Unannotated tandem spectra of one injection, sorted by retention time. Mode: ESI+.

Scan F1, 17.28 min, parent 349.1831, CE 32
strong (>30%): 349.182
medium (5-30%): 272.982
weak (<5%): 64.978 80.947 88.954 100.099 139.015 200.879 216.873 218.887 302.795 302.946 320.964

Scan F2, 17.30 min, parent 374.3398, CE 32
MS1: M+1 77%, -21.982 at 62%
strong (>30%): 80.948 90.976 302.798 342.200 360.210
medium (5-30%): 69.012 82.945 91.908 178.901 255.234

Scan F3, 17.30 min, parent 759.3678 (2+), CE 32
strong (>30%): 184.073 598.891
medium (5-30%): 125.000 439.918 453.922 538.879 596.905 599.894 613.896
weak (<5%): 307.803 374.725 397.905 405.877 435.922 437.920 440.919 595.902 597.895 600.880 612.900 755.862 920.842

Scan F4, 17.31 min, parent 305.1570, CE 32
strong (>30%): 220.884 305.158
medium (5-30%): 67.935 201.866 202.873 203.881 218.868 219.876 234.899 290.962
weak (<5%): 51.940 84.938 102.948 184.865 216.890 217.859 221.885 230.866 242.905 259.841 276.854 277.852

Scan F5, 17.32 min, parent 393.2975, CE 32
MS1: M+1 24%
strong (>30%): 393.303
medium (5-30%): 80.948 266.975 334.789
weak (<5%): 64.977 70.054 149.023 178.904 202.768 248.951 283.016 314.269

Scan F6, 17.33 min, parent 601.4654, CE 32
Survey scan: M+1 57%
strong (>30%): 68.967 80.947 81.070 95.085 105.071

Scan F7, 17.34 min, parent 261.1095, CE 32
strong (>30%): 202.870 217.039 218.870 220.879 247.052
medium (5-30%): 67.935 219.877

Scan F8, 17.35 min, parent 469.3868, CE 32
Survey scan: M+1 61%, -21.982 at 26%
strong (>30%): 364.142 378.158 454.189
medium (5-30%): 77.972 80.948 160.904 171.003 189.014 202.874 203.884 329.171 330.353 379.165 407.826 455.899

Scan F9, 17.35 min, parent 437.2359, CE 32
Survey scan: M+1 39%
strong (>30%): 437.234
weak (<5%): 52.013 80.948 163.200 184.073 302.796

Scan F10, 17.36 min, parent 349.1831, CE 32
strong (>30%): 349.183
medium (5-30%): 272.983
weak (<5%): 64.977 73.880 80.948 82.945 139.016 200.879 216.873 217.878 218.892 302.812 302.946 320.964

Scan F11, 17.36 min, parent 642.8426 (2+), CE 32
strong (>30%): 126.055 186.076 204.087 264.268
medium (5-30%): 138.055 144.066 168.066 200.984 252.269 261.004 265.272 279.002 279.999 282.279 321.024 332.027 333.026 381.033 382.032 520.508 918.556 919.544

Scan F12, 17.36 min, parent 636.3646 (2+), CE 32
strong (>30%): 636.364 1249.731 1250.734
medium (5-30%): 388.123 722.553 884.608 885.617
weak (<5%): 138.848 138.960 226.069 347.094 365.103 406.135 550.175 723.553 1046.684 1047.659

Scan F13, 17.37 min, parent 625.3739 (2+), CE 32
strong (>30%): 264.268 712.226 730.239
medium (5-30%): 126.056 138.055 144.066 186.078 204.087 226.069 265.271 282.279 347.097 388.123 616.367 616.875 713.224 731.240 884.596 1046.659
weak (<5%): 252.268 365.106 502.503

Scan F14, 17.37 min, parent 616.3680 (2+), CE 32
strong (>30%): 264.268 730.238
medium (5-30%): 226.069 265.272 282.278 347.094 388.121 616.364 712.228 713.227 731.238
weak (<5%): 138.055 186.076 204.088 252.267 256.263 365.105 497.250 502.500 550.180 866.595 1028.656

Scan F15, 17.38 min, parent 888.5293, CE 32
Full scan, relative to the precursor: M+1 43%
strong (>30%): 86.096 146.982 441.299 455.312 704.630 705.629 828.622
medium (5-30%): 80.948 233.835 368.270 456.321 829.624

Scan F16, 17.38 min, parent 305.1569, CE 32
strong (>30%): 220.884 305.158
medium (5-30%): 51.940 67.935 201.865 202.874 203.880 218.868 219.876 234.900 290.963
weak (<5%): 84.938 102.948 216.890 217.858 221.883 230.867 232.883 242.905 248.875 276.852 277.854

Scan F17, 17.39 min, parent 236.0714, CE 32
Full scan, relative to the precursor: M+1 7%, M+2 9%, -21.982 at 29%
strong (>30%): 107.962 125.972 174.006 176.023
medium (5-30%): 51.941 80.948 82.945 83.930 90.977 101.941 105.034 106.944 106.964 108.960 119.952 127.969 130.944 175.997 189.956 193.998 207.968 221.956

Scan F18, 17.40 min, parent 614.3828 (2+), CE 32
strong (>30%): 264.269
medium (5-30%): 100.952 181.655 302.774 378.621 408.856 555.371

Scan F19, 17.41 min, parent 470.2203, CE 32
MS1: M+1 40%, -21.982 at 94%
strong (>30%): 80.947 161.058 201.864 202.875 203.882 233.292 329.171

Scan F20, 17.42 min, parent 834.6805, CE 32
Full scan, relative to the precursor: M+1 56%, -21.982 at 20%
strong (>30%): 834.681
weak (<5%): 124.938 184.073 203.055 207.998 654.622 672.620 747.491

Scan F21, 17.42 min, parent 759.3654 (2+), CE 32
strong (>30%): 184.073 598.890
medium (5-30%): 405.877 435.923 437.924 439.916 453.922 584.910 595.899 596.900 599.895 600.884 613.900 918.830
weak (<5%): 185.078 276.948 291.806 303.808 440.916 612.890 743.887 755.870

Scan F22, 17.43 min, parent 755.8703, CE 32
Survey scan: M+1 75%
strong (>30%): 86.096 514.458 638.450 697.525

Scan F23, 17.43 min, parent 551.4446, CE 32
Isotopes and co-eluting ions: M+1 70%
strong (>30%): 71.086 80.948 126.012 183.062 298.348 302.787 311.167 313.180 327.077 495.265
medium (5-30%): 91.937

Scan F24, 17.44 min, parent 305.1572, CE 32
strong (>30%): 218.868 220.884 305.158
medium (5-30%): 51.940 67.935 201.865 202.873 203.880 219.875 234.900 242.905 290.963
weak (<5%): 84.938 102.948 216.890 217.859 221.885 230.867 232.884 236.879 276.853 277.853

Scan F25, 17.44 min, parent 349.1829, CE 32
strong (>30%): 349.182
medium (5-30%): 272.981
weak (<5%): 57.935 64.978 139.014 200.878 216.873 218.888 268.993 302.947 320.960

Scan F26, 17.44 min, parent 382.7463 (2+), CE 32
strong (>30%): 184.074 357.729
medium (5-30%): 86.096 125.000 259.002 293.152 293.653 294.156 356.722 357.230 358.230 366.735 373.742 468.216
weak (<5%): 57.070 95.086 104.107 185.078 264.268 300.160 367.237 374.243

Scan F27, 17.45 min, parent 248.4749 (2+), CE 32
strong (>30%): 99.044 147.991 159.065 186.007 188.024 203.027 220.442 227.451 233.152 234.027
medium (5-30%): 58.888 115.075 132.978 142.978 152.986 189.012 193.994 205.011 216.910 217.015 220.045 227.955

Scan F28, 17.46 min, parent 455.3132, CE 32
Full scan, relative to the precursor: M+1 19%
strong (>30%): 455.314
weak (<5%): 184.071 216.007 236.074 302.809 315.157 329.174 408.756

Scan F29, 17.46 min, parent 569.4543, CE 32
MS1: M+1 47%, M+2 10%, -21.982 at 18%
strong (>30%): 513.395 541.458
medium (5-30%): 97.029 264.268 407.721 488.229
weak (<5%): 80.948 252.268 487.729 488.739

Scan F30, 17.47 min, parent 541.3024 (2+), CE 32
strong (>30%): 264.269
medium (5-30%): 85.028 91.039 97.029 127.039 200.970 236.990 237.989 265.272 279.001 279.999 282.279 369.746 370.245 381.030 382.030 399.218 450.770 451.270 451.770 520.511 682.565

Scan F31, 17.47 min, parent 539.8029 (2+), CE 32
strong (>30%): 264.268
medium (5-30%): 85.028 91.039 97.029 174.970 198.968 216.980 234.990 252.269 265.270 277.000 282.280 299.165 313.179 319.011 354.209 368.744 379.030 449.765 502.488 520.510 521.502

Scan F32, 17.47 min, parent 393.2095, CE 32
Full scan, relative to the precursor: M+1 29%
strong (>30%): 393.205
weak (<5%): 72.885 80.948 100.950 149.060 266.982 302.789

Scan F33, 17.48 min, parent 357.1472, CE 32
strong (>30%): 58.065 80.947 86.095 100.110 184.074 202.874 218.869 220.884 278.937 283.259 290.962 296.953 308.972 314.955
medium (5-30%): 60.997 67.934 82.944 87.098 132.047 203.876 272.945 287.004

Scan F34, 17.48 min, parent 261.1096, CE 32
strong (>30%): 217.040 220.879 247.054
medium (5-30%): 67.935 102.947 202.869 218.869 219.876

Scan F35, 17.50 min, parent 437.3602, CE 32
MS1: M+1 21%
strong (>30%): 437.361
weak (<5%): 203.881 405.329

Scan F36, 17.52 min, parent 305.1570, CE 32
strong (>30%): 218.868 220.884 305.158
medium (5-30%): 51.940 67.935 201.866 202.873 203.880 219.875 234.900 242.905 290.962
weak (<5%): 84.938 102.948 184.863 216.890 217.860 221.884 230.866 232.883 276.853 277.853

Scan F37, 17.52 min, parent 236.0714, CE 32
strong (>30%): 107.962 125.972 174.006 176.022
medium (5-30%): 51.940 80.948 82.945 83.930 89.952 101.941 105.034 106.964 108.960 119.951 127.968 130.943 175.997 189.957 207.968 208.048 221.955 222.031

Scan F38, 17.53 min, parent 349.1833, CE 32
strong (>30%): 349.183
medium (5-30%): 272.982 320.960
weak (<5%): 64.977 80.947 82.944 139.015 200.881 216.874 218.890 268.991 302.946

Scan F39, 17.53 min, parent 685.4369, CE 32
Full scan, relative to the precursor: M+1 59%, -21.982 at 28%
strong (>30%): 685.434
weak (<5%): 80.947 184.072 218.039 302.819

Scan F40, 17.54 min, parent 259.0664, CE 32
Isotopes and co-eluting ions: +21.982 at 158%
strong (>30%): 185.030 215.040 245.051
medium (5-30%): 167.018 197.030 201.022 201.865 218.869 219.875 227.049 231.037
weak (<5%): 51.940 67.935 82.945 170.117 183.014 198.953 199.059 203.882 212.972 213.027 220.883

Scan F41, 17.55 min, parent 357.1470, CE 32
strong (>30%): 80.947 100.111 202.872 218.868 220.884 278.937 283.259 290.961 296.954 308.975 314.957
medium (5-30%): 58.065 67.935 86.095 118.121 162.112 203.876 242.900 272.948 302.787 309.969 310.962

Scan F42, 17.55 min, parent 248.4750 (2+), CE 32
strong (>30%): 99.043 146.975 147.990 159.066 186.007 188.022 220.444 227.452 227.952 233.152 234.029 235.010 236.457
medium (5-30%): 65.969 91.903 98.701 115.076 189.007 202.032 216.018 220.043 289.915

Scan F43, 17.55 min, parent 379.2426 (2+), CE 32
strong (>30%): 184.074 370.737
medium (5-30%): 86.096 125.000 251.124 259.000 262.252 318.173 369.739 370.241
weak (<5%): 55.054 57.070 80.949 81.070 95.086 185.077 256.004 260.236 264.269 274.000 347.171 350.409

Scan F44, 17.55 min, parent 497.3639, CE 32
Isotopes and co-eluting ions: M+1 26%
strong (>30%): 497.368
medium (5-30%): 80.948 454.902 469.914
weak (<5%): 51.940 194.835 203.883 218.863 298.799 302.807 451.900 455.899

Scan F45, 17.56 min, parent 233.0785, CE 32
strong (>30%): 80.948 104.964 106.959 124.970 131.000 144.075 174.994 175.028 185.985 188.000 201.012 219.026
medium (5-30%): 72.937 99.081 116.966 116.985 144.100 157.015 173.012 189.008 201.075 205.041

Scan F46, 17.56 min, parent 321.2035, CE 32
strong (>30%): 206.889 222.883 306.940 321.208
medium (5-30%): 51.941 72.937 80.948 82.944 84.938 163.007 186.863 188.878 202.880 203.868 204.872 205.879 218.884 220.869 221.880 232.866 288.929 289.175

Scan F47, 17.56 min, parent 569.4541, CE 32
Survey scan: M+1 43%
strong (>30%): 569.459
medium (5-30%): 80.948 357.143 513.390 541.459
weak (<5%): 145.951

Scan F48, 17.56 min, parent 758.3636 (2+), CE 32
strong (>30%): 184.074 367.321 598.894
medium (5-30%): 392.294 437.928 439.919 453.930 522.266 595.894 596.896 599.893 600.884 612.888 613.903 917.839
weak (<5%): 291.805 405.878 440.924 584.901 585.916 772.879 918.825

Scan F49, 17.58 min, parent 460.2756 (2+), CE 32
strong (>30%): 264.268
medium (5-30%): 73.028 80.948 85.028 91.039 97.029 127.039 176.969 236.994 237.988 252.267 265.272 279.001 280.000 282.279 322.009 339.206 381.035 382.033 399.219 520.510
weak (<5%): 145.050

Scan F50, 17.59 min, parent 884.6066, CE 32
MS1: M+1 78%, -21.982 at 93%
strong (>30%): 884.608
medium (5-30%): 722.554
weak (<5%): 80.948 88.078 184.074 185.046 203.055 221.134 259.081 283.022 302.796 305.091 347.094 365.105 470.804 788.431 882.568

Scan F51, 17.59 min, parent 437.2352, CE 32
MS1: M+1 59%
strong (>30%): 437.234
weak (<5%): 80.948 85.870

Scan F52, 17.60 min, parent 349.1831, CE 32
strong (>30%): 349.183
medium (5-30%): 272.981
weak (<5%): 80.947 82.944 105.035 139.015 159.109 200.878 216.873 218.889 268.991 302.946 320.960

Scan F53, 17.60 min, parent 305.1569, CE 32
strong (>30%): 218.868 220.884 305.158
medium (5-30%): 51.940 67.935 201.866 202.873 203.880 219.875 234.899 242.904 290.962
weak (<5%): 84.937 102.948 216.890 217.856 221.885 230.867 232.885 236.880 276.854 277.853

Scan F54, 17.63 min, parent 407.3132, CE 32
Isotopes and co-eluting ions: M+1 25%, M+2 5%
strong (>30%): 407.314
weak (<5%): 80.948 216.936

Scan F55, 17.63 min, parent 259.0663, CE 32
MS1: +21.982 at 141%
strong (>30%): 185.030 215.040 245.051
medium (5-30%): 167.020 183.014 197.030 201.023 201.866 213.025 218.869 219.876 220.885 227.051 231.039
weak (<5%): 51.941 67.935 80.948 82.945 170.118 203.882 212.975 215.113

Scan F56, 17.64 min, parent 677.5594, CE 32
strong (>30%): 184.074
medium (5-30%): 86.097 125.000
weak (<5%): 80.947 184.103 677.561

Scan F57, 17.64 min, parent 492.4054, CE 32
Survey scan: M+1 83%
strong (>30%): 80.948 203.881 264.269 302.759 357.146
medium (5-30%): 71.085 282.279 333.750 445.328

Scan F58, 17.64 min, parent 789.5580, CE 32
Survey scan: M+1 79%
strong (>30%): 184.074
medium (5-30%): 56.935 80.948 86.097 125.001 184.109 185.075 264.267 603.527 604.543 755.974

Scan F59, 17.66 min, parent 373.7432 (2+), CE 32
strong (>30%): 80.948 90.976 184.074 284.266
medium (5-30%): 61.488 64.978 86.096 138.220 211.912 283.265 306.943 317.892 324.953 341.190

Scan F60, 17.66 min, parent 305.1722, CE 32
strong (>30%): 202.873 218.868 220.884 290.962
medium (5-30%): 51.940 67.935 84.938 201.865 203.880 216.889 217.860 219.876 221.884 230.866 232.882 234.899 242.904 272.954 276.853 277.854
weak (<5%): 102.949 259.841

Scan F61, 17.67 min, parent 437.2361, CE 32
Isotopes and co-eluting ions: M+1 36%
strong (>30%): 437.234
weak (<5%): 80.948 82.945 117.847 215.924

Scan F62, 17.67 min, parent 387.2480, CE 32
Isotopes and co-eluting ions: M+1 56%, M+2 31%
strong (>30%): 80.948 184.073 302.790

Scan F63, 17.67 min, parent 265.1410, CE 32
strong (>30%): 57.935 74.938 96.938 146.975 206.868 208.884 210.878 212.893 224.881 227.952 234.960 236.957 265.144
medium (5-30%): 72.937 80.948 92.948 106.960 124.970 128.965 193.881 203.883 220.945

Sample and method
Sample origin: Homo sapiens
Acquired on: Thermo Q Exactive HF-X Orbitrap
Run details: birth outcome: Not-live birth; material: seminal plasma; clinical group: low semen quality; chromatography: Reversed phase; Acquity UPLC HSS T3 C18 (100 x 2.1mm, 1.8um); seminal quality: LSQ
Dataset: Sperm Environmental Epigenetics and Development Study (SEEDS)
